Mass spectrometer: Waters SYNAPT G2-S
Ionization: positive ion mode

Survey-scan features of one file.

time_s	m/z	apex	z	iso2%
1672	487.484	6.3e2	-	-
1673	685.551	8.2e2	-	-
1673	604.598	6.6e2	-	-
1673	466.501	6.1e2	-	-
1674	695.529	8.2e2	-	-
1674	835.245	8.2e2	-	-
1674	688.200	9.3e2	-	-
1674	469.325	7.4e2	-	-
1675	279.094	6.0e2	-	-
1675	682.596	9.3e2	-	-
1675	802.678	9.3e2	1	-
1675	370.353	7.8e2	-	-
1675	457.273	7.4e2	-	-
1675	506.501	6.6e2	-	-
1675	173.078	6.6e2	-	-
1675	466.508	7.2e2	-	-
1677	501.496	6.0e2	-	-
1678	673.552	1.0e3	-	-
1678	613.182	7.8e2	-	-
1679	832.249	1.2e3	-	-
1679	515.513	6.0e2	-	-
1680	371.064	1.1e3	-	-
1680	164.044	7.1e2	-	-
1680	801.665	6.4e2	-	-
1680	501.499	6.0e2	-	-
1680	84.960	1.1e3	-	-
1680	661.531	6.3e2	-	-
1680	383.329	1.2e3	-	-
1680	630.615	6.8e2	-	-
1680	787.676	6.1e2	-	-
1681	692.579	6.9e2	-	-
1682	241.233	7.4e2	-	-
1682	788.663	7.1e2	-	-
1682	535.539	6.4e2	-	-
1682	832.227	1.1e3	-	-
1685	537.164	6.6e2	-	-
1685	834.246	9.4e2	-	-
1686	493.536	8.8e2	-	-
1686	486.506	6.6e2	-	-
1686	442.296	6.5e2	-	-
